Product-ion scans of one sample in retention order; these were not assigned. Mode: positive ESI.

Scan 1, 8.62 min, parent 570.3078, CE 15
Mass	height (%)
169.090	2
252.098	1
331.174	1
359.204	1
361.176	1
369.285	2
370.241	1
375.199	1
398.822	1
435.214	1
464.255	2
465.405	2
479.133	1
491.569	2
497.288	2
526.263	1
532.948	2
570.306	100

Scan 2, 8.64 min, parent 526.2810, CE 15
Mass	height (%)
140.152	5
185.863	2
225.108	3
231.082	2
301.883	2
318.156	3
319.858	2
340.316	3
358.908	2
369.065	3
386.696	3
443.758	3
457.491	3
478.362	2
491.268	3
507.282	2
524.279	2
526.282	100

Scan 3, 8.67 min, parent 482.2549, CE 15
Mass	height (%)
111.046	15
167.988	15
173.036	13
199.094	16
269.799	15
311.088	22
325.210	16
344.851	17
353.299	20
373.182	13
403.070	16
407.308	16
419.234	14
435.224	13
445.337	13
464.966	15
473.229	21
482.255	100

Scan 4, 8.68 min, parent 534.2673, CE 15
Mass	height (%)
118.125	43
135.080	41
140.069	41
169.046	41
205.895	48
281.018	43
380.863	50
389.115	46
392.123	61
397.714	70
438.218	46
443.251	52
462.208	100
465.721	52
469.519	46
498.791	67
506.293	54
526.299	48

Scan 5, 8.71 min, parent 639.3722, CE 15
Mass	height (%)
155.067	2
369.172	3
372.217	3
409.985	3
461.103	2
549.326	2
549.754	2
550.094	2
555.838	2
595.354	4
596.028	3
610.685	3
615.353	8
616.024	6
623.803	2
625.994	3
627.365	2
639.372	100

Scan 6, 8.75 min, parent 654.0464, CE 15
Mass	height (%)
193.042	12
262.124	26
290.792	16
312.006	14
353.175	23
383.160	17
389.223	21
464.893	14
486.579	15
548.735	15
596.243	18
610.351	20
621.388	18
624.018	21
625.358	20
639.966	24
640.862	14
654.048	100

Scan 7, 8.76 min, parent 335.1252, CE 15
Mass	height (%)
175.153	70
200.038	100
211.039	80
335.128	75

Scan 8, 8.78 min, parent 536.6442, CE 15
Mass	height (%)
182.876	3
255.825	2
280.293	2
284.021	3
308.005	4
405.713	2
419.224	2
428.426	2
441.171	3
449.739	2
450.766	3
462.656	2
465.266	3
481.380	3
494.907	2
498.364	3
531.215	2
536.643	100

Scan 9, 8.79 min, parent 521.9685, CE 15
Mass	height (%)
182.127	3
184.073	6
323.789	3
337.062	4
344.056	6
351.100	3
382.100	4
449.241	3
457.222	3
460.249	3
462.845	3
463.225	5
463.259	4
516.753	5
516.975	3
517.472	7
521.967	100
521.976	43

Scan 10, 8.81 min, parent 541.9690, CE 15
Mass	height (%)
170.994	50
202.131	55
207.997	55
267.047	62
273.883	54
281.067	61
297.076	52
307.842	46
311.296	52
335.063	55
337.272	50
378.878	48
429.095	54
436.071	64
508.877	91
509.781	59
512.944	100
521.961	48

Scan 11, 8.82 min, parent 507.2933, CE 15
Mass	height (%)
110.035	4
133.016	3
289.726	5
301.163	3
315.184	5
319.241	6
322.976	5
323.935	3
326.833	5
341.309	3
399.308	7
402.315	4
403.234	5
419.222	10
419.340	4
475.725	5
493.398	3
507.293	100

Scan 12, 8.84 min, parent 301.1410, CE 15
Mass	height (%)
108.864	75
115.964	36
116.895	39
144.015	55
150.967	33
160.202	100
174.042	50
184.990	35
189.080	32
191.024	51
242.138	37
244.278	33
262.106	37
268.746	42
269.069	48
286.141	33
292.854	49
301.137	96

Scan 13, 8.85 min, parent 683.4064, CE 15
Mass	height (%)
207.754	1
221.971	2
233.083	1
255.872	1
400.841	1
400.928	1
419.220	1
481.087	1
490.180	1
493.257	1
525.685	1
582.728	1
599.432	1
631.644	2
632.793	1
640.843	2
679.239	1
683.405	100

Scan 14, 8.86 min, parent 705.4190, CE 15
Mass	height (%)
287.154	4
289.144	4
411.819	3
437.186	3
465.191	5
485.677	3
488.371	3
515.277	3
525.736	6
551.941	7
560.335	3
616.153	5
627.291	4
641.809	3
657.071	6
686.885	5
698.170	6
705.414	100

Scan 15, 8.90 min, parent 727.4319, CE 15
Mass	height (%)
227.128	20
227.876	9
252.875	12
304.844	8
315.180	16
329.105	11
406.826	11
420.800	9
441.238	8
464.259	12
544.591	9
565.534	11
571.320	20
617.335	17
659.370	16
696.367	13
703.400	9
727.431	100

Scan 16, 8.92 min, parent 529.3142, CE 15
Mass	height (%)
120.861	2
126.886	2
181.010	2
206.797	3
329.857	2
368.746	2
390.457	2
390.769	2
436.136	3
438.365	3
452.966	2
466.742	2
480.237	2
502.926	2
513.616	2
515.726	3
517.685	3
529.314	100

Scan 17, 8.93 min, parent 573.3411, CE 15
Mass	height (%)
152.060	11
186.916	11
225.071	11
226.077	15
227.079	12
302.108	10
346.968	24
405.035	15
427.187	11
455.885	11
481.055	11
507.801	20
511.963	13
528.148	15
530.288	11
536.512	13
559.299	12
573.339	100

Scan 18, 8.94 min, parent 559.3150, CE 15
Mass	height (%)
143.939	62
256.239	57
281.229	36
290.175	36
340.109	74
360.002	40
389.244	58
420.966	57
425.327	55
441.673	100
453.173	40
486.181	43
493.262	38
495.228	55
522.885	47
529.322	70
550.513	43
559.316	45

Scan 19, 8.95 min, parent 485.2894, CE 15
Mass	height (%)
108.046	1
137.079	2
147.081	2
174.069	2
195.176	3
199.098	2
216.159	1
283.224	2
339.160	2
359.218	2
363.043	2
369.691	1
373.006	1
442.135	2
443.252	1
444.136	2
478.267	2
485.289	100

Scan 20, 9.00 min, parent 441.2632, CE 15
Mass	height (%)
184.892	9
211.991	10
243.117	19
247.113	8
257.137	10
267.195	15
280.879	8
284.996	9
292.177	24
302.132	11
316.008	9
329.915	9
366.998	19
387.852	9
393.207	8
406.885	12
425.774	11
441.260	100

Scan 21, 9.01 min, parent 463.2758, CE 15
Mass	height (%)
139.019	21
143.088	8
227.198	10
241.095	14
244.123	18
256.065	11
261.003	11
290.143	13
311.759	13
325.056	13
328.686	9
333.728	8
337.158	9
345.184	13
355.125	12
461.272	12
463.269	37
463.281	100

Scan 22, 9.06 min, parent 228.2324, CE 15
Mass	height (%)
106.063	32
112.051	60
130.067	45
135.098	53
143.075	40
147.092	89
149.106	40
150.103	47
159.081	64
160.091	64
170.076	100
172.085	47
213.110	47

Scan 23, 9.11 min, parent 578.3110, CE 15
Mass	height (%)
134.885	5
154.994	6
207.098	3
229.104	5
271.149	4
284.966	3
333.226	4
345.005	5
356.181	3
366.933	4
419.226	5
420.669	3
444.772	3
483.328	3
484.965	3
511.585	4
552.434	4
578.313	100

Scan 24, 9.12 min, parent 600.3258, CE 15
Mass	height (%)
184.889	4
219.968	5
227.124	4
288.152	13
315.182	7
371.002	4
392.190	3
427.820	4
432.883	4
450.794	8
504.864	4
513.305	9
546.368	4
546.592	4
557.412	4
571.032	10
572.831	5
600.323	100

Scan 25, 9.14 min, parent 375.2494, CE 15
Mass	height (%)
134.100	13
141.981	9
158.095	8
190.938	10
190.968	10
214.138	7
217.125	9
222.190	12
222.914	7
235.205	21
240.026	6
292.199	15
293.192	11
295.680	15
375.250	100

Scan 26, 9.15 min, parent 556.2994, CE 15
Mass	height (%)
150.096	7
163.113	6
166.077	12
171.103	7
200.175	6
225.921	6
226.951	12
260.267	8
389.032	7
391.194	9
435.198	10
488.712	7
496.755	7
507.283	9
537.295	6
538.264	7
543.207	17
556.300	100

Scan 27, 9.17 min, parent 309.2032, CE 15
Mass	height (%)
108.033	75
110.987	52
119.062	41
135.179	89
138.959	64
146.059	55
157.804	48
193.219	43
200.995	51
201.072	47
208.993	75
224.921	100
234.782	52
238.934	52
256.258	44
271.808	47
282.952	45
309.202	49

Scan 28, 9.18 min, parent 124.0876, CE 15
Mass	height (%)
106.349	100
108.083	78
109.077	96
119.472	61
124.088	61

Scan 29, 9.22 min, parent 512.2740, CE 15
Mass	height (%)
157.017	37
184.887	37
251.047	65
289.062	45
337.242	39
357.152	31
357.331	33
387.736	65
396.430	31
448.420	100
449.371	35
453.331	55
462.784	35
471.334	41

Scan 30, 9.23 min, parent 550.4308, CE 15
Mass	height (%)
113.007	62
184.892	70
187.057	76
215.092	89
233.105	65
244.825	86
269.101	59
298.350	54
302.959	59
358.916	65
385.262	51
386.240	100
389.258	59
419.909	76
420.343	78
426.234	84
434.704	89
494.107	54

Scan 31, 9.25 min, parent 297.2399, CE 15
Mass	height (%)
104.008	44
110.860	30
118.970	44
134.024	44
138.117	28
139.842	34
161.010	28
165.197	33
173.027	28
178.836	30
182.892	30
204.807	31
208.068	43
231.171	33
252.792	31
257.281	38
279.101	40
297.239	100

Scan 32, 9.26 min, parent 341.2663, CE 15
Mass	height (%)
116.070	4
131.055	6
176.044	7
192.143	5
214.882	8
228.091	6
229.214	5
230.204	4
260.949	5
269.094	4
280.263	8
296.169	6
298.272	7
302.063	7
308.378	5
337.878	9
338.701	9
341.265	100

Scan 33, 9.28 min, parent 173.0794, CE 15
Mass	height (%)
130.067	42
132.058	100
150.043	48
159.094	45
171.094	64

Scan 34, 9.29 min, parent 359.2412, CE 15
Mass	height (%)
117.070	3
121.089	3
132.092	4
174.999	3
183.111	5
184.888	6
185.118	5
188.090	3
199.081	4
219.753	3
224.043	4
251.044	3
290.133	3
297.799	3
311.268	6
359.241	100

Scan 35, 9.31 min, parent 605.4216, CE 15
Mass	height (%)
124.113	1
141.925	1
179.872	1
257.731	1
279.341	1
344.076	1
357.106	1
371.417	1
413.091	1
451.935	1
453.054	1
460.683	1
474.184	1
498.521	1
561.671	1
585.147	1
593.318	1
605.422	100

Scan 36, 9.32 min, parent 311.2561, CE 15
Mass	height (%)
121.029	92
131.941	44
149.983	43
171.117	21
174.125	22
181.017	24
184.894	21
185.886	40
186.914	22
205.102	42
209.131	26
214.873	31
247.957	29
252.118	32
281.056	24
294.240	22
296.118	29
311.256	100

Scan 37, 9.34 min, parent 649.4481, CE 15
Mass	height (%)
121.065	22
179.055	25
184.891	30
200.864	20
249.026	35
265.273	40
273.153	21
309.083	46
311.251	48
376.000	21
499.806	28
528.199	47
539.725	22
556.944	100
567.722	25
589.432	40
614.961	22
649.450	62

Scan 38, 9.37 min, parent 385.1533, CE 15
Mass	height (%)
118.973	81
184.889	100
379.820	84

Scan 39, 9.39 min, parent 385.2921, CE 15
Mass	height (%)
120.989	5
122.154	5
146.828	6
149.076	8
165.809	7
167.002	5
181.104	6
184.888	9
193.234	6
205.194	7
234.803	5
258.793	7
273.327	5
330.243	6
343.130	5
375.114	5
376.245	5
385.292	100

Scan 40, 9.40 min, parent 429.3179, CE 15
Mass	height (%)
133.052	3
172.990	5
189.142	3
194.814	3
226.949	4
288.068	5
306.847	5
309.280	5
311.300	6
312.301	6
321.143	4
325.397	7
326.993	5
367.865	4
390.203	3
401.274	5
415.149	4
429.322	100

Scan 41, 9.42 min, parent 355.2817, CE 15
Mass	height (%)
118.064	21
166.102	12
208.082	8
211.091	21
213.116	11
216.952	15
217.186	14
226.095	11
228.111	12
231.120	8
246.879	8
254.105	10
271.130	16
295.131	11
308.200	10
338.342	11
355.278	100
355.285	78

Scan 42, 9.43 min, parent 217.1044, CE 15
Mass	height (%)
102.045	31
115.055	33
151.037	22
162.091	62
162.125	28
163.121	28
164.118	26
170.075	29
174.104	100
179.093	25
217.105	41

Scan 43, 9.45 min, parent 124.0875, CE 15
Mass	height (%)
105.969	37
106.068	29
106.111	31
106.889	32
107.059	32
109.040	27
109.083	26
109.098	28
110.033	32
110.136	71
110.947	73
111.056	55
118.843	29
118.941	31
119.988	31
120.083	42
122.141	28
124.088	100

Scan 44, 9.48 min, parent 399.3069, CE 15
Mass	height (%)
133.087	5
135.117	4
161.186	8
190.967	5
195.034	5
198.869	4
223.066	4
264.265	4
283.264	4
310.309	12
324.735	10
332.990	5
354.010	4
360.105	5
381.286	4
382.302	7
399.303	85
399.312	100

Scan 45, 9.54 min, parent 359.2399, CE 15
Mass	height (%)
119.086	6
168.967	5
180.115	6
185.118	6
200.865	8
224.030	8
242.002	6
252.099	6
270.895	5
299.185	5
302.141	6
313.166	8
313.205	6
326.059	6
326.966	5
359.237	100

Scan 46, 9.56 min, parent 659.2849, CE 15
Mass	height (%)
100.112	69
159.030	69
216.835	66
227.093	80
237.181	83
281.990	66
293.259	100
320.861	91
330.005	97
386.800	83
387.130	69
396.086	74
396.734	100
457.258	63
482.293	97
548.331	80
587.926	66
617.346	71

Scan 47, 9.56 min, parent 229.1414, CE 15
Mass	height (%)
114.054	36
117.058	19
117.069	63
118.068	23
142.089	24
157.072	28
159.108	24
168.083	49
171.093	36
172.100	36
174.128	64
187.109	24
189.109	43
191.123	33
211.091	24
217.132	29
229.140	100
229.145	35

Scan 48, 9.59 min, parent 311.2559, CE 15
Mass	height (%)
108.920	7
131.087	5
151.949	6
195.948	5
198.132	6
200.910	5
202.190	6
203.004	5
212.017	5
215.134	6
227.870	6
229.979	5
231.839	5
239.057	5
248.901	5
267.222	5
288.297	6
311.255	100

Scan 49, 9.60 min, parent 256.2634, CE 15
Mass	height (%)
103.097	3
116.103	2
116.110	4
129.066	3
145.088	3
160.204	3
182.192	4
185.089	3
186.024	4
196.113	3
200.198	6
200.929	4
216.155	8
218.158	4
226.114	8
226.132	3
245.178	6
256.263	100

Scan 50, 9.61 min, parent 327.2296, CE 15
Mass	height (%)
105.035	35
107.087	37
139.975	62
184.887	46
187.078	58
194.869	42
205.228	87
209.129	38
218.128	100
222.913	71
234.092	58
240.152	31
244.896	35
259.996	27
289.184	65

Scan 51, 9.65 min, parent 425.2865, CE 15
Mass	height (%)
189.013	24
201.859	26
243.115	26
260.781	35
312.068	31
312.258	34
315.125	30
322.957	23
382.681	26
385.172	51
385.180	25
385.188	22
385.227	25
387.180	66
390.069	28
412.423	31
417.662	29
425.286	100

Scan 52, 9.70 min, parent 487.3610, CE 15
Mass	height (%)
132.986	26
135.118	24
217.004	37
226.959	47
228.901	100
232.959	26
233.973	71
252.876	28
253.049	36
283.266	25
285.004	33
291.122	30
307.099	26
313.117	40
363.240	26
385.203	56
420.364	33
487.368	71

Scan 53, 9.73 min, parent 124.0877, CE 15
Mass	height (%)
100.990	68
102.988	47
105.115	31
105.139	37
107.004	53
107.101	27
107.139	47
110.861	29
112.967	33
115.083	43
115.097	37
116.088	39
116.891	64
117.917	51
118.965	45
122.050	43
124.088	100

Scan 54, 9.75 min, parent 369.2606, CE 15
Mass	height (%)
120.978	50
184.228	30
184.890	34
202.787	44
218.862	44
225.137	100
233.050	48
253.043	42
263.147	52
269.140	50
281.051	56
309.992	38
323.171	36
324.324	30
331.113	34
331.228	32
352.995	32
369.262	79

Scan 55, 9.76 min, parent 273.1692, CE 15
Mass	height (%)
127.078	10
128.062	14
132.090	8
148.113	10
155.016	7
170.113	7
173.089	24
184.046	32
211.082	15
233.150	11
244.077	7
273.166	100

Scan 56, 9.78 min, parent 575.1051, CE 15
Mass	height (%)
110.080	38
120.007	33
167.920	60
178.122	51
207.001	33
242.850	38
251.893	36
256.098	34
270.011	39
280.697	36
357.242	34
387.942	40
388.441	35
483.033	40
494.001	33
519.831	59
521.662	40
575.103	100

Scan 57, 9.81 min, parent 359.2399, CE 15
Mass	height (%)
119.086	4
135.091	5
160.043	4
189.985	4
191.032	4
200.116	3
230.139	3
257.096	3
261.109	4
271.107	3
272.168	3
277.057	4
302.107	2
341.715	6
349.342	5
359.241	100

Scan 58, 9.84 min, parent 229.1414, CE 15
Mass	height (%)
108.057	21
129.041	23
143.071	22
143.997	41
145.052	26
147.093	25
148.088	16
149.090	18
158.099	19
170.081	31
174.077	31
174.129	19
175.123	46
184.891	16
187.138	19
189.109	28
229.140	100

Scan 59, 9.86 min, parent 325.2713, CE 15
Mass	height (%)
121.971	24
125.060	20
186.223	19
191.041	26
193.952	22
220.089	20
229.105	17
234.154	18
261.020	17
279.931	17
283.846	26
291.109	19
296.974	17
301.134	34
302.286	23
303.191	29
305.106	20
325.270	100

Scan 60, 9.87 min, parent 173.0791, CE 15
Mass	height (%)
103.057	52
112.934	40
119.074	44
120.082	38
121.079	56
132.084	31
135.094	100
135.140	31
139.034	62
140.095	52
143.071	44
144.084	81
156.080	83
157.078	81
158.092	42
160.083	33

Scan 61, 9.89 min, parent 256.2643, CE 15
Mass	height (%)
137.096	59
144.078	52
159.092	93
165.092	65
166.078	76
197.118	79
199.062	100
201.140	79
219.056	97
231.123	62
256.263	52

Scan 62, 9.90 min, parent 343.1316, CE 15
Mass	height (%)
170.940	42
170.947	61
172.942	30
174.054	38
200.867	42
215.060	70
243.850	26
248.033	53
250.957	62
258.006	38
286.837	42
291.895	100
315.153	64
326.834	55

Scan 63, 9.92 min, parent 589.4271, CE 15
Mass	height (%)
112.899	2
169.190	1
173.948	1
203.019	1
260.135	2
303.183	1
303.881	1
304.345	2
322.270	1
328.903	1
410.084	3
436.435	1
467.514	1
481.373	2
492.183	1
567.634	2
587.705	2
589.429	100

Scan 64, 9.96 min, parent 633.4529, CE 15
Mass	height (%)
158.962	65
234.980	60
240.890	40
342.363	43
351.050	38
361.160	49
371.767	100
386.960	38
390.823	40
449.172	37
450.298	42
463.326	55
469.355	54
474.234	71
481.427	55
483.866	49
491.351	75
575.240	46

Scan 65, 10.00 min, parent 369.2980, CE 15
Mass	height (%)
104.876	9
106.073	5
109.103	6
145.075	6
184.076	7
212.047	12
222.908	6
230.770	7
264.864	5
304.101	7
315.185	5
324.328	6
326.963	7
327.173	10
328.190	7
331.217	5
358.221	9
369.299	100

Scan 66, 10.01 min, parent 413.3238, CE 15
Mass	height (%)
108.082	25
144.926	57
154.970	27
177.128	23
186.911	21
194.959	26
229.150	33
232.104	27
279.837	26
289.147	41
297.145	53
301.143	27
327.225	84
354.191	27
357.154	53
371.172	33
413.325	100

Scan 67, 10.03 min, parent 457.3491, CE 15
Mass	height (%)
132.990	41
135.079	50
175.102	64
184.888	63
185.889	85
228.039	38
269.190	51
271.110	38
279.235	62
283.263	46
311.300	100
356.989	46
360.975	82
366.312	77
388.852	41
398.903	44
403.327	92
457.343	86

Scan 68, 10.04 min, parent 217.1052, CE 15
Mass	height (%)
103.054	44
116.060	46
119.063	50
120.085	66
121.067	56
128.064	46
133.089	40
134.087	40
136.027	76
136.111	76
137.070	78
143.062	46
143.076	58
159.094	84
161.085	50
175.103	44
175.113	100
176.108	62

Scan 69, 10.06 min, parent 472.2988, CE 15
Mass	height (%)
135.004	18
176.816	26
178.809	19
207.103	18
216.084	20
231.078	18
235.076	26
293.068	19
294.694	24
312.145	18
367.223	20
387.401	30
400.981	28
403.217	25
433.657	27
446.017	18
462.498	19
472.298	100

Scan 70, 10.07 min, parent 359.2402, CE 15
Mass	height (%)
129.123	8
176.028	8
184.058	9
186.061	8
193.864	10
195.921	11
228.260	10
246.823	8
253.916	9
255.061	15
268.298	5
274.248	7
288.041	6
332.260	7
336.151	7
341.044	8
347.159	6
359.241	100

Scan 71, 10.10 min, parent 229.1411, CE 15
Mass	height (%)
106.067	55
110.061	62
119.049	42
127.058	45
128.014	34
132.082	42
142.085	36
144.081	100
144.094	45
146.095	45
149.084	40
159.091	45
167.070	55
169.062	36
171.049	68
171.080	43
187.125	38
204.108	38

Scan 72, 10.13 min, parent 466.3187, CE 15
Mass	height (%)
174.150	16
180.897	19
210.936	20
286.167	14
289.011	12
329.192	15
343.130	17
354.230	22
377.176	17
391.420	12
402.159	15
412.963	20
413.267	17
429.099	13
435.757	16
451.453	13
452.229	12
466.319	100

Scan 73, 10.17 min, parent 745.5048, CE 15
Mass	height (%)
144.927	84
148.984	41
200.864	41
217.158	43
258.807	70
264.915	43
416.838	43
417.941	59
458.309	59
541.154	43
551.131	46
553.188	41
554.137	46
566.121	41
655.283	46
707.536	73
711.835	100
722.963	80

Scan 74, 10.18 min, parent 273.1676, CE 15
Mass	height (%)
105.068	43
126.048	33
129.057	100
149.025	52
165.061	47
176.119	43
178.915	27
180.083	33
183.090	64
187.101	57
187.122	36
191.073	40
201.050	48
214.160	28
227.043	36
234.052	40
248.081	48
259.113	40

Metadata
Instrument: Waters SYNAPT G2-S
